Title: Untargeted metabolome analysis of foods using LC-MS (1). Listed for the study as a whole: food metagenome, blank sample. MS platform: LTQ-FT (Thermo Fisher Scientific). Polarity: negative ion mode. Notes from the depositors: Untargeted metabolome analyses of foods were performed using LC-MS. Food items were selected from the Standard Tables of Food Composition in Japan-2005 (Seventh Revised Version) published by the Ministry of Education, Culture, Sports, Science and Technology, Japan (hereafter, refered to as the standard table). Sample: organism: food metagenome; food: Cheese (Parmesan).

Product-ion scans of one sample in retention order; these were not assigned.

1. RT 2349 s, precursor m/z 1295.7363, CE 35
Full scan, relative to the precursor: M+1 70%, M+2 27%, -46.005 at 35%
MAIN PEAKS, above 25% of base peak: m/z 740.1948, 1196.9327, 1217.1676, 1255.0386, 1279.2739
OTHER PEAKS, below 25%: m/z 1079.2295, 1113.0294, 1138.7363, 1165.9425, 1191.6006

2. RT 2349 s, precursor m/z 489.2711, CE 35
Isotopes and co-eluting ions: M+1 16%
MAIN PEAKS, above 25% of base peak: m/z 277.1519
OTHER PEAKS, below 25%: m/z 233.1894, 383.3847

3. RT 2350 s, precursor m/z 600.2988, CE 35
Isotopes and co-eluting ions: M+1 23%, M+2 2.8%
MAIN PEAKS, above 25% of base peak: m/z 468.3297, 469.3204, 582.3611, 583.3552
OTHER PEAKS, below 25%: m/z 323.2408, 340.2782, 486.3339, 565.3369, 584.3585

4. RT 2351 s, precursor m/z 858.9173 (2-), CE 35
MAIN PEAKS, above 25% of base peak: m/z 837.0105

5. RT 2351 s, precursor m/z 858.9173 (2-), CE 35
MAIN PEAKS, above 25% of base peak: m/z 837.2280

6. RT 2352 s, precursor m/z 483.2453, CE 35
MAIN PEAKS, above 25% of base peak: m/z 241.1061
OTHER PEAKS, below 25%: m/z 197.1827

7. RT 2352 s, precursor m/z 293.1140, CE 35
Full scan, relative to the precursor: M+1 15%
MAIN PEAKS, above 25% of base peak: m/z 275.1121
OTHER PEAKS, below 25%: m/z 127.9651, 147.0746, 231.1274

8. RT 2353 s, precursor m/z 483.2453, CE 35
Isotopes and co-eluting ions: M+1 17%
MAIN PEAKS, above 25% of base peak: m/z 241.1393
OTHER PEAKS, below 25%: m/z 197.1582

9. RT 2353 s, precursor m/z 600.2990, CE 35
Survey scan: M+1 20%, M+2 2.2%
MAIN PEAKS, above 25% of base peak: m/z 468.3386, 469.2942, 582.3890, 583.3867
OTHER PEAKS, below 25%: m/z 323.2789, 340.3117, 486.3062, 565.3410, 584.3895

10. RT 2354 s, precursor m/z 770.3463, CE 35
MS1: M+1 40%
MAIN PEAKS, above 25% of base peak: m/z 752.3410
OTHER PEAKS, below 25%: m/z 525.2601, 526.3419, 624.1947

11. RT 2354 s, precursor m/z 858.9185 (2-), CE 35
MAIN PEAKS, above 25% of base peak: m/z 837.1744

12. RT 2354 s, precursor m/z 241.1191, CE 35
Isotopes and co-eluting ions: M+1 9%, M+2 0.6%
MAIN PEAKS, above 25% of base peak: m/z 197.1665, 198.1337

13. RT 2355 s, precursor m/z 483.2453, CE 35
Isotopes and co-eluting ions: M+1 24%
MAIN PEAKS, above 25% of base peak: m/z 241.1164
OTHER PEAKS, below 25%: m/z 197.0984

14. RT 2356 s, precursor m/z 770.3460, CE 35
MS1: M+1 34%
MAIN PEAKS, above 25% of base peak: m/z 752.3572
OTHER PEAKS, below 25%: m/z 525.3246, 526.2896, 624.2889

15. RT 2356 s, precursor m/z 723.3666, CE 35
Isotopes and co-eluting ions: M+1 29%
MAIN PEAKS, above 25% of base peak: m/z 284.1914, 341.3131, 438.3365, 495.3920, 608.4938, 648.4483, 688.4332, 705.3617, 706.4534
OTHER PEAKS, below 25%: m/z 323.2761, 381.2222, 403.3253, 420.2034, 421.3409, 590.4088, 604.5037, 630.4256, 670.3465, 679.4714, 687.2568

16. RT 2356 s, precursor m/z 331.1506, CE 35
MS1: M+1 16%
MAIN PEAKS, above 25% of base peak: m/z 127.9535, 202.1033
OTHER PEAKS, below 25%: m/z 145.9351, 223.1011, 241.1976, 287.1227, 300.2610, 313.1964

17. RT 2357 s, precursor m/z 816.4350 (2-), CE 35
MAIN PEAKS, above 25% of base peak: m/z 722.3945, 892.4788
OTHER PEAKS, below 25%: m/z 495.4073, 592.4423, 704.4308, 798.6187, 874.5656, 989.5278, 1022.4966, 1040.6675

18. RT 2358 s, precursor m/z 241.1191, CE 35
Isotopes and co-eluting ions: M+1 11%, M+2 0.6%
MAIN PEAKS, above 25% of base peak: m/z 197.0890

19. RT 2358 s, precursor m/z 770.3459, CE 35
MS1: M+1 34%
MAIN PEAKS, above 25% of base peak: m/z 752.4074
OTHER PEAKS, below 25%: m/z 525.3604, 526.3032, 543.2164

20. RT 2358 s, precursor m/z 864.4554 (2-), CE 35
MAIN PEAKS, above 25% of base peak: m/z 468.3412, 923.5178, 1242.6166, 1243.6521
OTHER PEAKS, below 25%: m/z 323.3302, 340.3242, 469.4372, 486.4250, 694.0124, 694.6379, 723.5013, 777.1384, 787.4836, 788.6124, 799.1283, 820.4319, 847.1334, 924.5095, 1145.6377, 1146.6082, 1388.6741

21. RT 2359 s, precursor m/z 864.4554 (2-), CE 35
MAIN PEAKS, above 25% of base peak: m/z 468.3393, 694.1356, 1242.6675, 1243.6484
OTHER PEAKS, below 25%: m/z 323.2472, 340.2680, 396.2894, 469.2970, 486.4209, 695.0159, 742.5468, 777.1114, 787.5579, 788.6796, 820.5388, 846.8557, 847.7062, 855.9923, 923.5577, 924.5474, 1145.6599, 1146.7289, 1244.8126, 1388.7225, 1389.7219

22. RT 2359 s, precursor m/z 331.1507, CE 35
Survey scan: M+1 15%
MAIN PEAKS, above 25% of base peak: m/z 127.9767, 202.0791
OTHER PEAKS, below 25%: m/z 146.0394, 199.0252, 223.1704, 241.0879, 287.1675, 300.1573, 313.1053

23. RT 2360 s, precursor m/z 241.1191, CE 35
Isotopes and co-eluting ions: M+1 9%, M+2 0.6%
MAIN PEAKS, above 25% of base peak: m/z 197.1139

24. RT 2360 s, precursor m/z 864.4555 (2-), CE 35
MAIN PEAKS, above 25% of base peak: m/z 468.2739, 694.1229, 923.4617, 1145.6895, 1242.6721, 1243.7405
OTHER PEAKS, below 25%: m/z 323.1679, 340.3262, 723.4878, 743.0261, 776.7939, 787.5294, 788.5533, 799.2794, 820.5611, 847.2567, 855.9475, 924.5742, 941.5311, 1146.7623, 1370.6515

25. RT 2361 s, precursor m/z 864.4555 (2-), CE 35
MAIN PEAKS, above 25% of base peak: m/z 468.2941, 694.1519, 787.4927, 847.3018, 923.5308, 1145.6387, 1242.6277, 1243.6559
OTHER PEAKS, below 25%: m/z 323.3054, 340.3726, 469.3604, 486.4371, 582.6536, 621.2020, 668.2135, 723.6744, 742.6688, 744.5290, 776.8639, 788.5259, 790.6152, 799.2493, 820.5597, 855.8806, 924.5275, 1146.7423, 1244.7727, 1388.6791

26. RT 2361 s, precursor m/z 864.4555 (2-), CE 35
MAIN PEAKS, above 25% of base peak: m/z 468.3280, 694.1931, 923.5147, 1242.6503, 1243.6547
OTHER PEAKS, below 25%: m/z 323.3006, 340.3615, 469.3522, 486.3550, 695.0396, 723.6722, 742.6300, 776.8489, 787.4741, 788.5724, 799.1821, 820.4671, 821.6049, 846.8932, 847.6740, 855.8948, 856.6523, 924.4543, 941.5613, 1145.6512, 1146.6792, 1147.7246, 1244.6577, 1371.6926, 1388.7327, 1389.7654

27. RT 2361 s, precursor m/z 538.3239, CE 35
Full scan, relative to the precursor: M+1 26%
MAIN PEAKS, above 25% of base peak: m/z 494.3974
OTHER PEAKS, below 25%: m/z 284.2539, 419.4124, 437.4044

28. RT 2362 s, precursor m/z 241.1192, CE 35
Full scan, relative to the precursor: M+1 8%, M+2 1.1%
MAIN PEAKS, above 25% of base peak: m/z 197.0742

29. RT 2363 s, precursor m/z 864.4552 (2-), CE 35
MAIN PEAKS, above 25% of base peak: m/z 468.3055, 693.9872, 787.4993, 923.4866, 1242.6516, 1243.7310
OTHER PEAKS, below 25%: m/z 323.2561, 469.3028, 486.4711, 572.6453, 694.6404, 723.4942, 742.7003, 776.8017, 788.6512, 799.1887, 820.5058, 847.0125, 847.8745, 855.8207, 924.6360, 941.4672, 1145.7043, 1146.6404, 1388.7906

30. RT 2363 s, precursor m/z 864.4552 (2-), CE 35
MAIN PEAKS, above 25% of base peak: m/z 468.2885, 694.1569, 787.4724, 923.5555, 1242.6659, 1243.6848
OTHER PEAKS, below 25%: m/z 323.1877, 340.2448, 469.4224, 486.4236, 694.9228, 723.6412, 742.6810, 776.8279, 788.5289, 799.2687, 820.4919, 846.9556, 847.7095, 855.9628, 924.5115, 941.6765, 1145.6362, 1146.7728, 1244.6973, 1388.8837

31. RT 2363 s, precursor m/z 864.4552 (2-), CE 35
MAIN PEAKS, above 25% of base peak: m/z 468.3759, 694.2347, 787.5017, 847.2855, 923.5012, 1242.6372, 1243.6492
OTHER PEAKS, below 25%: m/z 323.2230, 340.3340, 469.3689, 486.3448, 566.3450, 660.2289, 694.9708, 723.4841, 724.4009, 742.7029, 744.4830, 776.8608, 788.5002, 799.3207, 820.5690, 821.5571, 848.0720, 855.9936, 856.6407, 906.3725, 924.5393, 925.5684, 1145.6619, 1146.7490, 1147.7666, 1244.6780, 1388.6089, 1389.7426

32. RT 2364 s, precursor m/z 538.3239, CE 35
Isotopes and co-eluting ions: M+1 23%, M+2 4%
MAIN PEAKS, above 25% of base peak: m/z 494.3939
OTHER PEAKS, below 25%: m/z 284.2820, 437.3538

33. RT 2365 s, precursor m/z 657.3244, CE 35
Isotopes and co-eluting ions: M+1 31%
MAIN PEAKS, above 25% of base peak: m/z 528.3686, 639.4059
OTHER PEAKS, below 25%: m/z 243.1037, 266.2530, 413.3685, 443.3824, 487.4167, 510.3979, 595.3978, 613.4932

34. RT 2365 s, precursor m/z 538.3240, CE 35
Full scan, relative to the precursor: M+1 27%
MAIN PEAKS, above 25% of base peak: m/z 494.3828
OTHER PEAKS, below 25%: m/z 284.2048, 437.4156

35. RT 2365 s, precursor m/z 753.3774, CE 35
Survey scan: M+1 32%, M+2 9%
MAIN PEAKS, above 25% of base peak: m/z 438.3463, 525.3032, 631.4579, 735.3836
OTHER PEAKS, below 25%: m/z 227.1854, 323.3202, 324.3110, 403.2986, 421.3146, 428.3281, 507.3358, 551.3922, 649.5016, 717.4454, 723.5012, 736.4002

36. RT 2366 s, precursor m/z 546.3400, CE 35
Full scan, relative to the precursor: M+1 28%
MAIN PEAKS, above 25% of base peak: m/z 251.1714, 339.2880, 529.4388
OTHER PEAKS, below 25%: m/z 164.0945, 209.1272, 225.1868, 320.2976, 364.2925, 460.4551, 502.4823, 504.3897

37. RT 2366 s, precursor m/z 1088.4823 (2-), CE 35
MAIN PEAKS, above 25% of base peak: m/z 943.0723
OTHER PEAKS, below 25%: m/z 956.1055, 1886.7455, 1995.8547

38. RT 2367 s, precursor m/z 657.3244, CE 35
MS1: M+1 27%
MAIN PEAKS, above 25% of base peak: m/z 413.3306, 528.3440, 639.3614
OTHER PEAKS, below 25%: m/z 243.1387, 266.1691, 487.3754, 510.3823, 595.3861, 613.5573

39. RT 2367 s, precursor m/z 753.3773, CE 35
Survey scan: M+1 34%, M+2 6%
MAIN PEAKS, above 25% of base peak: m/z 525.3192, 631.4545, 735.4073
OTHER PEAKS, below 25%: m/z 227.0773, 324.1646, 403.3344, 428.4193, 438.3202, 507.3542, 551.5095, 649.3976, 717.4410, 736.3502

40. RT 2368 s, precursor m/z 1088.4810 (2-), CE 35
MAIN PEAKS, above 25% of base peak: m/z 943.1466
OTHER PEAKS, below 25%: m/z 1886.7371
